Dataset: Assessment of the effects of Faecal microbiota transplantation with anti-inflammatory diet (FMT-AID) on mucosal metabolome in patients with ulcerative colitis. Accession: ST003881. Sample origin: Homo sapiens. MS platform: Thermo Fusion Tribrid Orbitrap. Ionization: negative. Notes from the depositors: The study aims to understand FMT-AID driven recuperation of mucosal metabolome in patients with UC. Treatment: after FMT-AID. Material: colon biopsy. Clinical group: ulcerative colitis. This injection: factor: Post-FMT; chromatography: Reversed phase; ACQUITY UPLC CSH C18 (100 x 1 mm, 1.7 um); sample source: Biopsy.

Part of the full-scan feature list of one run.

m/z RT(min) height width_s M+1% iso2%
414.2143 9.39 1.3e6 7 20 -
333.2078 9.39 8.7e5 7 21 -
387.1952 9.39 8.6e5 7 21 31
451.1439 9.39 8.5e5 7 - -
419.2062 9.39 7.1e5 7 22 -
315.1970 9.39 4.4e5 7 - -
329.2339 9.39 3.9e5 12 16 -
173.1183 9.42 2.5e5 9 - -
353.2339 9.45 1.1e6 7 20 -
229.1448 9.45 3.3e5 11 11 -
115.9207 9.48 4.6e6 30 - -
116.9283 9.48 3.4e6 12 - -
128.9497 9.48 2.3e5 23 - -
420.2519 9.51 6.4e7 7 25 3
374.2456 9.51 1.3e7 7 23 2
410.2229 9.51 3.4e6 7 22 31
437.2413 9.51 2.6e6 9 23 3
492.1819 9.51 3.9e5 9 26 -
785.4761 9.51 3.7e5 7 47 28
513.2206 9.51 3.4e5 7 33 -
130.9442 9.54 4.7e6 18 1 3
506.1975 9.54 2.9e6 14 31 4
375.0532 9.54 7.4e5 7 - -
131.9442 9.54 5.4e5 21 6 -
329.0475 9.54 4.4e5 7 - -
311.1865 9.54 3.8e5 9 16 -
265.1483 9.54 3.7e5 32 - -
293.1765 9.60 1.9e7 7 19 1
309.1714 9.60 3.0e6 9 18 -
236.1057 9.60 1.3e6 7 13 -
587.3603 9.60 1.0e6 5 - -
361.1641 9.60 9.8e5 7 20 -
239.1292 9.60 7.5e5 7 - -
668.4299 9.60 6.7e5 7 42 -
221.1549 9.60 5.9e5 7 - -
329.1531 9.60 4.1e5 7 - -
220.1471 9.60 3.6e5 7 - -
255.0797 9.60 2.8e5 7 - -
320.2237 9.63 5.5e5 5 - -
568.3634 9.65 3.8e6 16 30 5
116.9284 9.65 2.6e6 27 - -
333.2078 9.65 9.4e5 9 21 -
243.1605 9.68 1.1e6 7 14 -
379.2498 9.68 4.7e5 9 20 -
327.2336 9.71 3.9e6 16 23 2
187.1341 9.71 2.5e6 9 10 -
395.2447 9.71 1.5e6 7 22 -
459.2036 9.71 7.5e5 7 - -
450.3001 9.71 5.6e5 14 22 -
263.1657 9.71 3.4e5 7 - -
227.1655 9.71 3.3e5 9 - -
270.2080 9.71 3.3e5 5 - -
331.2495 9.71 2.5e5 7 - -
431.2216 9.71 2.3e5 7 - -
194.0824 9.74 1.0e6 7 - -
435.2514 9.77 2.4e7 9 26 4
471.2283 9.77 2.1e6 7 22 31
498.2471 9.77 5.5e5 7 22 -
231.1605 9.77 5.4e5 11 11 -
503.2389 9.77 5.0e5 5 25 -
291.1608 9.77 4.8e5 9 - -
507.2725 9.77 3.4e5 7 25 -
513.2208 9.80 3.4e5 7 32 -
480.3109 9.83 1.8e7 14 26 4
548.2985 9.83 8.7e5 14 24 4
215.1655 9.83 2.5e5 9 - -
390.2409 9.86 2.5e6 7 23 -
403.1593 9.86 7.2e5 14 17 -
433.2357 9.86 6.1e5 7 22 -
267.1241 9.86 3.2e5 7 - -
522.1926 9.86 2.8e5 7 - -
580.2365 9.86 2.3e5 14 36 -
303.2337 9.89 2.6e7 16 22 2
497.2258 9.89 4.1e6 7 34 5
267.1144 9.89 8.0e5 9 15 -
387.2875 9.89 3.4e5 5 - -
371.2213 9.92 9.6e5 16 21 2
335.2235 9.92 3.9e5 11 18 -
266.1039 9.98 4.4e6 7 15 -
265.1484 9.98 5.0e5 143 13 5
243.1969 9.98 2.3e5 9 - -
277.1814 10.01 2.1e6 7 17 -
311.2230 10.01 2.8e5 13 17 -
345.1690 10.01 2.5e5 7 - -
279.2332 10.04 1.1e6 13 19 -
379.1583 10.04 4.3e5 14 14 -
275.1658 10.04 3.8e5 7 16 -
279.1971 10.07 4.4e6 7 19 -
233.1550 10.07 1.7e6 7 15 -
668.4580 10.07 5.0e5 43 45 9
347.1847 10.07 4.6e5 5 - -
572.4829 10.07 4.4e5 55 38 -
599.5019 10.07 3.9e5 50 32 -
747.5678 10.10 4.3e5 61 44 11
313.2389 10.13 3.2e5 14 18 -
343.2496 10.16 4.4e5 9 17 -
594.3791 10.16 4.2e5 10 28 5
293.2128 10.19 4.9e5 9 19 -
277.1450 10.19 2.4e5 10 13 -
281.2127 10.22 9.0e5 7 18 -
448.3078 10.22 4.3e5 12 26 3
476.2793 10.25 6.6e5 15 23 3
315.2545 10.25 3.1e5 9 22 -
115.9208 10.28 3.0e6 8 - -
116.9284 10.28 2.1e6 8 - -
506.3262 10.28 9.1e5 10 25 4
317.2126 10.28 6.6e5 7 19 -
269.2126 10.31 1.1e6 8 16 -
828.5782 10.31 5.3e5 47 46 -
582.5116 10.33 1.6e6 50 38 6
271.2283 10.38 1.3e6 10 16 -
481.3657 10.38 1.2e6 7 27 -
567.3121 10.38 2.6e5 5 - -
498.3561 10.38 2.5e5 5 - -
295.2284 10.41 9.9e6 8 20 2
250.1452 10.41 1.1e6 7 14 -
307.2284 10.41 7.0e5 8 19 -
363.2161 10.41 6.2e5 7 22 -
293.2128 10.44 5.0e5 7 17 -
291.1607 10.44 2.8e5 14 17 -
371.2446 10.44 2.7e5 9 20 -
319.2283 10.47 5.4e6 7 22 2
329.2490 10.47 2.0e6 10 23 2
276.1609 10.47 1.7e6 7 16 -
498.2637 10.47 1.2e6 9 26 -
387.2161 10.47 3.3e5 7 20 -
655.3616 10.47 2.8e5 5 39 -
343.2283 10.50 3.8e5 7 22 -
512.3003 10.50 2.7e5 9 - -
115.9207 10.53 2.9e6 10 - -
450.2635 10.56 5.4e5 12 21 -
526.2950 10.56 3.3e5 22 28 -
347.1720 10.59 1.1e6 5 11 -
804.5779 10.59 8.0e5 24 47 12
297.2438 10.59 7.9e5 10 19 -
778.5623 10.59 5.4e5 41 43 11
321.2440 10.61 6.4e5 9 20 -
345.2440 10.61 3.6e5 7 20 -
391.2867 10.61 3.0e5 9 23 -
437.2917 10.61 3.0e5 7 26 -
538.3162 10.64 3.6e5 9 25 -
464.3157 10.67 7.8e6 9 25 4
551.3867 10.67 5.4e5 7 33 -
447.0929 10.67 2.7e5 7 - -
305.2492 10.70 3.7e6 8 21 2
116.9283 10.70 2.3e6 30 - -
130.9441 10.70 1.9e6 32 - -
588.3320 10.70 7.1e5 7 25 4
492.3472 10.70 2.8e5 12 26 -
476.2794 10.73 5.9e6 8 25 3
255.2333 10.73 1.9e6 10 17 -
524.2795 10.73 1.9e6 8 28 3
355.1590 10.73 5.8e5 10 12 -
500.2796 10.76 1.5e7 8 28 5
329.2492 10.76 2.6e6 8 25 2
568.2670 10.76 4.9e5 8 26 -
580.4961 10.78 3.2e5 22 37 -
297.2439 10.81 1.0e6 12 19 -
711.4243 10.81 9.5e5 7 42 8
435.2512 10.81 5.1e5 7 23 -
323.2599 10.81 4.2e5 7 20 -
375.2395 10.81 3.9e5 26 19 4
299.2234 10.81 2.5e5 12 17 -
564.3320 10.84 2.0e6 9 29 5
529.2819 10.84 7.2e5 7 29 -
347.2598 10.84 2.8e5 8 21 -
115.9208 10.87 3.5e6 9 - -
299.2595 10.87 2.3e6 10 19 2
526.2950 10.90 1.8e6 7 28 -
283.2647 10.90 1.7e6 14 19 2
383.1903 10.93 6.3e5 15 19 -
466.3312 10.93 3.2e5 10 22 -
116.9283 10.96 2.3e6 12 - -
305.2490 10.96 1.5e6 9 20 -
502.2949 10.96 1.4e6 9 26 -
325.1848 10.98 5.7e6 120 19 4
311.1692 10.98 4.0e6 143 18 4
339.2004 10.98 2.9e6 113 22 4
297.1535 10.98 2.0e6 144 17 4
490.3313 10.98 3.7e5 10 28 -
584.5271 11.01 2.3e6 27 39 7
495.3103 11.04 3.7e5 8 23 -
540.3319 11.07 9.6e6 6 28 5
608.3195 11.07 3.8e5 6 26 -
530.3032 11.07 2.7e5 6 24 29
478.2950 11.10 7.7e6 8 26 4
452.2793 11.10 6.4e6 8 23 3
281.2490 11.12 2.4e6 10 20 1
116.9283 11.12 2.2e6 17 - -
130.9441 11.12 2.0e6 34 - -
381.1746 11.12 5.7e5 10 19 -
574.4984 11.15 1.5e6 32 34 28
670.4734 11.15 1.3e6 31 46 9
601.5173 11.15 1.0e6 31 36 7
460.2843 11.15 2.7e5 8 23 -
695.4291 11.21 3.2e6 7 44 10
528.3107 11.21 1.4e6 7 29 5
731.4060 11.21 3.7e5 7 43 27
566.3477 11.24 5.0e6 7 31 5
693.4137 11.24 7.8e5 9 43 -
478.2950 11.26 1.0e7 9 26 4
546.2826 11.26 3.5e5 9 23 -
134.8945 11.29 3.8e5 39 - -
115.9207 11.32 4.0e6 16 - -
331.2647 11.32 2.5e6 10 24 3
116.9283 11.32 2.2e6 26 - -
722.5145 11.35 1.5e6 46 43 9
740.5252 11.35 3.5e5 36 40 -
524.3367 11.38 2.4e5 7 26 -
554.3474 11.41 3.2e5 9 26 -
436.2842 11.44 1.1e7 7 23 3
400.3439 11.44 1.0e6 10 25 3
504.2718 11.44 3.3e5 9 23 -
301.2177 11.47 3.2e6 9 21 2
466.2946 11.47 6.9e5 9 23 -
327.2544 11.49 6.0e5 12 18 -
271.2282 11.52 3.9e5 10 16 -
526.3522 11.52 3.5e5 7 27 -
277.2175 11.52 2.6e5 9 17 -
438.2995 11.55 9.7e5 9 20 -
698.5143 11.55 9.2e5 26 40 9
462.2998 11.64 4.5e6 10 25 3
115.9207 11.66 3.4e6 12 - -
480.3103 11.66 9.0e5 8 24 3
828.5779 11.69 6.1e5 29 46 12
747.5676 11.72 5.2e5 31 43 8
450.3000 11.77 3.3e5 12 20 -
552.3684 11.77 2.9e5 10 26 -
174.9561 11.86 2.0e6 73 3 1
242.9438 11.86 3.7e5 66 - -
116.9212 11.89 4.8e5 183 - -
524.3006 11.89 4.0e5 29 21 4
116.9282 11.94 3.3e6 7 - -
130.9441 11.97 2.0e6 33 - -
100.9335 12.00 2.1e6 95 - -
115.9208 12.03 6.2e6 9 - -
112.9856 12.03 1.7e6 33 - -
132.9233 12.03 7.0e5 111 - -
113.9262 12.03 3.1e5 108 - -
99.9258 12.06 3.3e5 52 - -
101.9337 12.06 2.4e5 113 5 -
115.9208 12.09 6.2e6 14 - -
100.9336 12.09 2.0e6 7 - -
134.8946 12.09 7.0e5 66 - -
117.9285 12.09 4.6e5 106 8 -
116.9282 12.12 4.0e6 18 - -
144.9234 12.12 7.0e5 47 - -
146.9658 12.15 8.3e5 39 - -
112.9856 12.21 1.8e6 39 - -
158.9785 12.21 2.6e5 102 13 -
115.9208 12.24 4.5e6 9 1 -
164.9273 12.24 2.9e5 94 - -
100.9335 12.30 1.2e6 9 - -
116.9283 12.33 3.7e6 45 - -
100.9335 12.38 9.8e5 24 - -
221.9470 12.38 6.2e5 18 3 -
134.8653 12.50 4.7e5 40 - -
132.8678 12.53 4.7e5 63 - -
91.0036 12.62 1.4e6 47 - -
221.9470 12.67 8.4e5 28 4 -
102.9568 12.67 3.3e5 89 - -
257.8196 12.73 9.4e5 21 - -
112.9856 12.79 1.4e6 14 - -
197.8081 12.85 8.8e5 19 - -
160.8420 12.88 2.7e5 70 - -
221.8426 12.88 2.6e5 59 - -
91.0036 12.90 1.5e6 17 - -
112.9856 12.90 1.3e6 10 - -
219.8456 12.90 3.9e5 59 - -
259.8165 12.90 3.4e5 56 - -
162.8390 12.90 2.8e5 68 - -
205.8399 12.93 1.3e6 49 1 90
255.8226 12.93 1.1e6 56 - -
257.8195 12.93 1.0e6 37 - -
221.9469 12.93 7.4e5 28 - -
209.8339 12.93 3.7e5 49 - -
91.0036 12.96 1.5e6 9 - -
215.8686 12.96 4.9e5 52 2 -
199.8051 12.96 4.6e5 44 - -
265.8513 12.96 3.0e5 57 - -
116.9284 12.99 2.6e6 10 - -
195.8111 12.99 7.8e5 42 - -
207.9312 12.99 4.8e5 54 - -
197.8080 13.02 9.4e5 26 - -
116.9284 13.11 2.1e6 7 - -
115.9207 13.69 1.4e6 16 - -
207.9312 13.72 8.4e5 9 - -
91.0036 13.77 1.9e6 12 - -
112.9856 13.77 1.7e6 7 - -
91.0035 13.86 2.0e6 9 - -
